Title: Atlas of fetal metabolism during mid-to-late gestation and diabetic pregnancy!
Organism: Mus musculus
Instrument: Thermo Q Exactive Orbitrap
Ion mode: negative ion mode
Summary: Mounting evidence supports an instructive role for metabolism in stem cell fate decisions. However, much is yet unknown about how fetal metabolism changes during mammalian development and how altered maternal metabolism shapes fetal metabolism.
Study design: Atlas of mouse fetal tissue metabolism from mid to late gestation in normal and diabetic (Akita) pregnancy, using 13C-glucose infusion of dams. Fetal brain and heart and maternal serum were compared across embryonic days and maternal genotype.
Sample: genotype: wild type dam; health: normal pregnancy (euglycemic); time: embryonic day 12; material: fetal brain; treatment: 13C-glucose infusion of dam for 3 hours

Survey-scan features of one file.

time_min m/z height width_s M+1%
8.49 305.5412 7.4e4 19 29
8.49 189.0495 7.3e4 22 -
8.49 865.1111 6.2e4 16 -
8.49 421.1132 6.1e4 22 -
8.49 606.0186 5.5e4 13 -
8.49 305.0392 5.3e4 19 -
8.49 231.9962 4.8e4 16 -
8.49 508.0567 4.4e4 13 -
8.49 533.0615 4.2e4 16 -
8.49 102.9683 3.8e4 16 -
8.49 839.0856 3.5e4 19 -
8.49 178.0328 3.4e4 19 -
8.49 265.9842 3.1e4 16 -
8.49 78.9496 3.1e4 19 -
8.49 184.9880 2.5e4 22 -
8.49 184.9504 2.5e4 115 -
8.49 204.9967 1.8e4 16 -
8.49 194.0201 1.8e4 13 -
8.49 371.0436 1.6e4 22 -
8.49 155.1056 1.6e4 35 -
8.55 273.0361 2.0e5 22 12
8.55 637.0531 2.0e5 16 21
8.55 613.1347 2.0e5 19 29
8.55 361.0150 1.9e5 19 19
8.55 122.0226 1.9e5 25 -
8.55 379.0254 1.4e5 16 -
8.55 210.0374 1.3e5 13 -
8.55 304.0359 1.2e5 19 41
8.55 182.9353 9.1e4 57 -
8.55 80.9632 4.7e4 13 -
8.55 628.0516 4.4e4 22 -
8.55 279.0336 3.9e4 22 -
8.55 171.9985 3.8e4 16 -
8.55 210.0672 3.6e4 13 -
8.55 364.0245 3.5e4 16 -
8.55 88.9861 3.1e4 74 -
8.55 616.1447 3.1e4 16 -
8.55 78.9650 3.0e4 22 -
8.55 209.9449 2.9e4 16 -
8.55 400.0522 2.8e4 16 -
8.55 158.9230 2.3e4 16 -
8.60 346.0530 1.7e5 22 14
8.60 120.0273 1.5e5 19 -
8.60 429.0289 1.3e5 22 40
8.60 73.0277 1.2e5 25 -
8.60 168.9886 1.1e5 22 -
8.60 465.9974 1.1e5 22 25
8.60 431.0353 1.0e5 19 19
8.60 115.0484 9.6e4 28 -
8.60 113.0417 6.0e4 25 -
8.60 286.0312 4.6e4 22 -
8.60 202.0699 4.5e4 29 -
8.60 78.9548 4.1e4 25 -
8.60 288.0037 3.9e4 25 -
8.60 404.0572 3.9e4 25 -
8.60 447.9873 3.4e4 16 -
8.60 74.0310 3.2e4 13 -
8.60 131.0239 3.0e4 22 -
8.60 114.0450 2.9e4 25 -
8.60 448.0007 2.2e4 16 -
8.60 339.0543 2.2e4 22 -
8.60 236.1718 2.0e4 25 -
8.65 398.1271 1.3e5 22 15
8.65 373.0261 1.1e5 16 -
8.65 703.0972 9.1e4 13 -
8.65 233.0758 7.6e4 28 -
8.65 193.0256 6.8e4 22 -
8.65 290.9653 3.2e4 19 -
8.65 113.0224 2.8e4 60 -
8.65 182.8959 2.2e4 32 -
8.65 534.1089 2.1e4 13 -
8.65 146.0259 2.1e4 19 -
8.65 114.9561 2.0e4 25 -
8.65 127.0744 1.7e4 41 -
8.65 141.0899 1.6e4 32 -
8.65 156.0645 1.5e4 16 -
8.65 170.0801 1.3e4 13 -
8.70 140.0051 1.9e5 16 -
8.70 219.9758 1.7e5 19 -
8.70 139.9908 1.5e5 16 -
8.70 103.0290 1.3e5 9 -
8.70 139.9934 1.2e5 10 -
8.70 253.0480 1.0e5 28 -
8.70 514.0447 6.8e4 13 -
8.70 147.0474 6.4e4 25 -
8.70 179.9951 6.3e4 28 -
8.70 567.0359 4.6e4 16 -
8.70 708.0543 4.0e4 13 -
8.70 172.0229 3.9e4 38 -
8.70 382.5471 3.5e4 13 -
8.70 145.0052 2.9e4 13 -
8.70 455.5712 2.7e4 13 -
8.70 117.0309 2.5e4 19 -
8.70 241.9579 2.4e4 13 -
8.70 240.0163 2.2e4 22 -
8.70 143.0104 1.5e4 25 -
8.75 140.0274 2.2e5 16 -
8.75 422.0467 2.0e5 16 -
8.75 444.0284 2.0e5 16 -
8.75 161.9915 1.8e5 19 -
8.75 140.0040 1.7e5 19 -
8.75 140.0152 1.3e5 16 -
8.75 340.9947 1.0e5 13 -
8.75 563.0642 8.9e4 13 -
8.75 182.9899 8.1e4 47 -
8.75 141.0068 7.7e4 19 -
8.75 295.0788 7.4e4 19 -
8.75 167.9950 7.0e4 19 -
8.75 140.0026 7.0e4 19 -
8.75 260.0867 7.0e4 22 -
8.75 323.0751 6.7e4 22 -
8.75 180.0022 6.1e4 19 -
8.75 145.0307 6.0e4 16 -
8.75 160.0229 5.7e4 41 -
8.75 454.5678 4.6e4 19 48
8.75 145.0178 4.3e4 13 -
8.75 140.0179 4.1e4 19 -
8.75 140.0194 3.9e4 16 -
8.75 276.0815 3.3e4 13 -
8.75 464.0930 3.0e4 13 -
8.75 172.9557 2.6e4 44 -
8.75 317.1441 2.6e4 13 -
8.75 120.0182 2.5e4 16 -
8.75 332.0365 2.1e4 13 -
8.75 105.9339 2.0e4 70 -
8.75 100.0384 1.8e4 16 -
8.81 266.0861 1.6e5 19 -
8.81 219.0599 1.2e5 16 -
8.81 347.0369 1.2e5 16 31
8.81 351.0967 1.2e5 19 -
8.81 217.9868 9.8e4 16 -
8.81 407.1039 7.2e4 13 -
8.81 182.9534 7.1e4 38 -
8.81 585.0477 7.0e4 13 -
8.81 139.9987 6.1e4 13 -
8.81 104.0324 5.9e4 16 -
8.81 223.9918 5.6e4 19 -
8.81 262.0230 5.1e4 19 -
8.81 303.0921 4.6e4 13 -
8.81 179.9895 4.4e4 19 -
8.81 231.0253 4.3e4 16 -
8.81 140.0321 3.7e4 19 -
8.81 201.0496 3.6e4 16 -
8.81 350.0468 3.5e4 19 -
8.81 195.9672 3.5e4 19 -
8.81 221.0579 3.4e4 16 -
8.81 94.9910 3.0e4 63 -
8.81 201.9839 2.9e4 16 -
8.81 167.0077 2.5e4 19 -
8.81 182.9756 2.0e4 13 -
8.86 400.9862 1.3e5 9 -
8.86 379.0047 1.2e5 9 -
8.86 163.0226 1.1e5 48 -
8.86 161.0068 9.9e4 25 -
8.86 140.0157 9.3e4 16 -
8.86 140.0293 6.9e4 19 -
8.86 274.1387 6.7e4 22 -
8.86 140.0218 5.1e4 10 -
8.86 246.0711 4.0e4 16 -
8.86 246.0234 2.3e4 32 -
8.86 232.0197 2.2e4 13 -
8.92 229.0096 1.8e5 22 15
8.92 259.9685 1.7e5 16 -
8.92 322.0419 1.7e5 19 -
8.92 320.0725 1.3e5 16 -
8.92 182.0073 8.6e4 28 -
8.92 297.9531 8.4e4 13 -
8.92 138.0176 7.1e4 32 -
8.92 364.0625 6.7e4 16 -
8.92 252.9221 4.0e4 26 -
8.92 210.0315 3.6e4 29 -
8.92 336.0677 3.1e4 13 -
8.92 342.0542 3.0e4 13 -
8.97 335.9630 2.2e5 16 -
8.97 103.0017 1.7e5 22 -
8.97 357.9447 1.6e5 16 -
8.97 455.9211 1.3e5 13 -
8.97 433.9390 1.1e5 16 -
8.97 203.0651 9.7e4 19 -
8.97 326.9863 9.4e4 16 -
8.97 182.9701 6.9e4 67 -
8.97 523.9945 6.7e4 22 -
8.97 387.1142 5.6e4 16 -
8.97 252.0370 5.2e4 19 -
8.97 404.0497 4.8e4 29 -
8.97 291.0100 4.5e4 13 -
8.97 377.9187 4.3e4 13 -
8.97 194.9947 4.2e4 16 -
8.97 355.0077 3.0e4 19 -
8.97 96.9612 2.2e4 19 -
9.02 220.8815 2.0e5 16 -
9.02 122.9048 1.5e5 19 -
9.02 96.9569 1.0e5 16 -
9.02 531.9151 8.2e4 16 -
9.02 96.9710 7.3e4 32 -
9.02 489.9894 7.1e4 19 -
9.02 96.9644 6.8e4 29 -
9.02 318.8580 6.6e4 13 -
9.02 395.9972 6.2e4 16 -
9.02 560.1353 5.9e4 16 -
9.02 280.0110 5.6e4 22 -
9.02 314.8777 5.1e4 19 -
9.02 397.0763 4.5e4 16 -
9.02 194.9369 4.2e4 19 -
9.02 272.9218 4.2e4 13 -
9.02 274.9369 4.1e4 22 -
9.02 553.8969 4.0e4 19 -
9.02 651.8734 3.8e4 16 -
9.02 232.9774 3.4e4 23 -
9.02 311.1663 3.3e4 133 -
9.02 511.9582 3.2e4 19 -
9.02 96.9635 3.1e4 29 -
9.02 255.9107 3.0e4 19 -
9.07 299.0125 1.7e5 26 -
9.07 161.0433 1.6e5 22 -
9.07 196.9486 1.6e5 19 -
9.07 133.0041 1.5e5 19 -
9.07 323.0673 1.4e5 16 -
9.07 363.0165 1.2e5 19 -
9.07 512.8181 1.1e5 19 -
9.07 308.0550 1.1e5 38 -
9.07 134.0208 1.1e5 19 -
9.07 285.0167 1.1e5 19 -
9.07 236.9006 1.1e5 22 -
9.07 360.0066 1.1e5 19 -
9.07 196.8926 9.6e4 16 -
9.07 182.9946 9.6e4 29 -
9.07 352.8872 9.4e4 19 -
9.07 98.9719 9.3e4 29 -
9.07 454.9726 8.7e4 19 -
9.07 414.8424 8.5e4 16 -
9.07 396.9883 8.4e4 23 -
9.07 294.9252 8.4e4 16 -
9.07 222.0597 8.3e4 22 -
9.07 132.9705 8.0e4 29 -
9.07 336.8683 6.7e4 16 -
9.07 158.9231 6.6e4 19 -
9.07 351.0347 5.8e4 16 -
9.07 132.9892 5.1e4 19 -
9.07 448.0592 4.9e4 16 -
9.07 641.0021 4.3e4 16 -
9.07 280.0336 4.0e4 32 -
9.07 406.0303 3.9e4 32 -
9.07 267.0337 3.8e4 13 -
9.07 184.9316 3.4e4 98 -
9.07 125.0223 3.1e4 19 -
9.07 394.8430 3.0e4 13 -
9.07 450.0660 2.8e4 16 -
9.07 137.9384 2.8e4 592 -
9.07 235.0115 2.7e4 16 -
9.13 118.0116 2.2e5 16 -
9.13 265.0406 2.0e5 26 -
9.13 274.0233 2.0e5 13 -
9.13 264.0338 2.0e5 16 -
9.13 320.0644 1.8e5 16 -
9.13 316.9514 1.4e5 16 23
9.13 308.9895 1.4e5 16 -
9.13 192.0491 1.3e5 19 -
9.13 252.9710 1.3e5 19 18
9.13 278.0284 1.2e5 13 -
9.13 386.9664 1.1e5 13 -
9.13 543.0254 1.1e5 16 -
9.13 362.0105 1.0e5 16 -
9.13 96.9576 1.0e5 29 -
9.13 290.9792 1.0e5 13 -
9.13 310.9962 9.5e4 13 -
9.13 237.9786 8.6e4 13 -
9.13 72.9912 8.2e4 23 -
9.13 72.0153 8.0e4 19 -
9.13 510.8563 7.7e4 23 -
9.13 276.0298 7.4e4 13 -
9.13 201.0358 6.4e4 23 -
9.13 504.0073 5.8e4 23 -
9.13 179.0458 5.5e4 13 -
9.13 387.9692 5.5e4 13 -
9.13 139.0048 5.4e4 22 -
9.13 434.8606 5.4e4 26 -
9.13 412.8661 5.2e4 23 -
9.13 432.8528 4.9e4 19 -
9.13 350.9468 4.8e4 13 -
9.13 610.7945 4.5e4 13 -
9.13 394.0642 4.4e4 16 -
9.13 179.0818 4.2e4 19 -
9.13 534.8001 4.0e4 16 -
9.13 359.1168 4.0e4 19 -
9.13 601.9830 3.8e4 16 -
9.13 73.0187 3.7e4 16 -
9.13 608.8311 3.1e4 13 -
9.13 232.9003 2.9e4 26 -
9.13 219.0340 2.7e4 23 -
9.13 418.9704 2.6e4 16 -
9.13 171.0754 1.7e4 48 -
9.18 134.0319 1.8e5 19 -
9.18 132.9909 1.7e5 16 -
9.18 262.0304 1.7e5 26 -
9.18 133.0220 1.6e5 19 -
9.18 269.9756 1.6e5 13 -
9.18 133.0529 1.5e5 16 -
9.18 395.0603 1.3e5 19 -
9.18 133.0013 1.3e5 16 -
9.18 290.0341 1.2e5 20 -
9.18 132.9993 1.2e5 23 -
9.18 387.0067 1.1e5 19 -
9.18 96.9785 8.8e4 35 -
9.18 364.9415 8.1e4 13 -
9.18 166.0204 5.5e4 26 -
9.18 198.9156 5.3e4 35 -
9.18 263.0347 5.3e4 26 -
9.18 454.8348 4.2e4 23 -
9.18 532.8368 4.2e4 19 -
9.18 356.8590 3.9e4 19 -
9.18 134.0041 3.9e4 19 -
9.18 134.0567 3.8e4 16 -
9.18 315.9552 3.8e4 13 -
9.18 136.0390 3.8e4 23 -
9.18 133.9733 3.6e4 13 -
9.18 389.0133 3.3e4 16 -
9.18 276.9682 2.8e4 20 -
9.18 272.9452 2.8e4 26 -
9.18 308.9660 2.6e4 23 -
9.18 96.9814 2.1e4 48 -
9.18 96.9926 1.7e4 26 -
9.18 88.0021 1.5e4 76 -
9.23 480.9781 2.2e5 26 23
9.23 303.0098 1.8e5 16 -
9.23 338.9859 8.5e4 13 -
9.23 292.0408 8.3e4 20 -
9.23 291.0376 7.8e4 20 -
9.23 304.0133 7.0e4 16 -
9.23 250.9699 5.7e4 22 -
9.23 306.0199 5.6e4 16 -
9.23 336.8843 5.6e4 29 -
9.23 200.9841 5.5e4 23 -
9.23 293.0443 5.2e4 16 -
9.23 305.0164 4.8e4 16 -
9.23 402.9649 4.2e4 19 -
9.23 154.9940 4.2e4 23 -
9.23 361.0151 3.9e4 13 -
9.23 484.0126 3.5e4 13 -
9.23 312.9750 2.8e4 16 -
9.23 417.0172 2.7e4 13 -
9.29 411.9923 1.7e5 22 -
9.29 348.0226 1.2e5 19 -
9.29 319.0409 1.1e5 35 -
9.29 118.9495 8.6e4 38 -
9.29 502.9472 7.7e4 23 39
9.29 146.0072 6.5e4 16 -
9.29 425.0358 3.8e4 16 -
9.29 304.9798 3.8e4 41 -
9.29 236.9859 3.7e4 41 -
9.29 136.9474 3.3e4 38 -
9.29 382.9897 2.8e4 13 -
9.34 365.9871 1.8e5 22 20
9.34 242.0319 1.2e5 32 -
9.34 326.9707 1.1e5 16 -
9.34 535.0325 9.1e4 19 -
9.34 182.9367 7.8e4 26 -
9.34 206.9812 6.0e4 35 -
9.34 328.9345 5.3e4 26 -
9.34 368.9970 5.1e4 19 -
9.34 426.9104 3.9e4 16 -
9.34 190.9495 3.8e4 22 -
9.34 424.9475 3.0e4 13 -
9.34 663.0198 2.7e4 26 -
9.34 497.0511 2.2e4 13 -
9.34 321.0472 1.8e4 22 -
9.40 183.9994 1.2e5 22 -
9.40 228.9945 7.8e4 19 -
9.40 346.9450 7.6e4 38 -
9.40 182.0106 6.6e4 22 -
9.40 587.0249 6.1e4 13 -
9.40 258.9758 3.3e4 13 -
9.40 364.9550 2.6e4 32 -
9.40 127.0744 2.0e4 531 -
9.40 135.0694 1.9e4 41 -
9.45 425.0772 1.1e5 22 -
9.45 285.0282 9.0e4 19 -
9.45 152.9840 7.5e4 42 -
9.45 283.5231 7.5e4 19 52
9.45 207.0450 6.0e4 35 -
9.45 207.0228 5.1e4 16 -
9.45 576.0798 4.0e4 13 -
9.45 391.0224 3.9e4 29 -
9.45 284.5263 3.7e4 19 -
9.45 522.0359 3.6e4 16 -
9.45 390.9515 3.5e4 38 -
9.45 135.0487 3.4e4 41 -
9.45 294.0450 3.1e4 32 -
9.45 456.9890 2.7e4 13 -
9.45 207.0329 2.3e4 16 -
9.45 135.0058 1.8e4 35 -
9.45 158.0801 1.7e4 112 -
9.50 293.9669 1.4e5 26 -
9.50 183.0023 8.7e4 22 -
9.50 162.9557 8.0e4 910 -
9.50 139.0127 7.8e4 29 -
9.50 723.9056 7.1e4 31 -
9.50 79.9552 6.8e4 22 -
9.50 219.9758 5.5e4 19 -
9.50 546.4977 4.8e4 13 72
